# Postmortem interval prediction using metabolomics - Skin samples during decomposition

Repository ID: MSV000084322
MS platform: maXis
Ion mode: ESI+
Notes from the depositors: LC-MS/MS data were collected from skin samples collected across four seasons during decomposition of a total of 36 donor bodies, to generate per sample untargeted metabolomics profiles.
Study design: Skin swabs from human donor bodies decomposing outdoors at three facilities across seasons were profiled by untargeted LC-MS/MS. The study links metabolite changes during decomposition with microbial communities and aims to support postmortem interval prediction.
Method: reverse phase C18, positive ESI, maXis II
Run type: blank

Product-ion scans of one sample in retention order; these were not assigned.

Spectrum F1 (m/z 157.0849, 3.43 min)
157.082   100, 147.018   18, 115.955   14, 111.102   13, 105.035   14

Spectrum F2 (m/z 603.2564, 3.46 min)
569.187   14, 566.158   17, 442.153   11, 408.011   10, 367.163   12, 366.143   11, 365.127   100, 365.044   17, 340.214   14, 338.119   12,
337.103   58, 336.987   12, 313.192   11, 302.188   10, 279.161   10, 268.061   11, 262.119   15, 262.095   11, 261.115   35, 246.196   11,
233.077   15, 219.140   10

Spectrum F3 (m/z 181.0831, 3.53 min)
181.084   100, 165.090   22, 163.059   26, 159.969   29, 137.084   40, 113.966   23, 113.019   22, 106.025   22, 105.076   5, 105.036   35,
95.967   23

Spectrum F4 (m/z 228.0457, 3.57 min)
228.046   100, 218.204   9, 211.123   19, 211.104   25, 211.070   20, 191.136   12, 165.936   11, 165.063   15, 163.149   16, 150.116   3,
149.057   24, 149.026   17, 141.132   16, 105.026   33, 101.095   23

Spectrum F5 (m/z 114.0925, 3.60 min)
114.094   100, 95.091   14, 86.057   17

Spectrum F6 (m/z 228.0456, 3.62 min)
217.071   16, 211.096   31, 209.179   17, 209.157   14, 209.109   19, 171.141   13, 171.039   7, 167.115   16, 151.073   32, 150.062   19,
149.058   100, 133.106   9, 127.078   18, 123.080   22, 105.038   30

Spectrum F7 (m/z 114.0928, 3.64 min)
114.091   100, 113.954   30, 113.066   23

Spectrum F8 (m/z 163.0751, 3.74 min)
145.060   98, 105.036   100, 105.015   57

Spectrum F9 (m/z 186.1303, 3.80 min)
186.130   100, 182.123   3, 181.122   35, 181.072   5, 181.044   6, 179.971   3, 170.093   3, 169.106   3, 164.121   13, 163.151   4,
163.116   95, 163.058   5, 146.111   6, 145.104   17, 127.091   4, 121.065   4, 103.024   4, 99.056   4, 95.089   4, 93.039   3,
90.048   4, 79.021   3

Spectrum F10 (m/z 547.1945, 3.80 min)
339.103   4, 338.107   16, 337.105   100, 233.078   15

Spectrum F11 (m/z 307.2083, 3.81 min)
305.258   68, 284.033   80, 283.028   53, 265.024   62, 251.236   66, 250.984   22, 243.039   44, 238.995   83, 237.111   57, 223.124   66,
204.962   56, 197.082   51, 171.020   88, 154.966   58, 100.054   100

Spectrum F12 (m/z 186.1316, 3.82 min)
186.131   71, 183.129   4, 182.106   3, 181.123   29, 173.107   4, 167.110   4, 164.121   16, 164.090   8, 163.114   100, 145.109   13,
128.099   5, 127.091   7, 121.099   5, 107.058   4, 99.081   3, 99.053   5
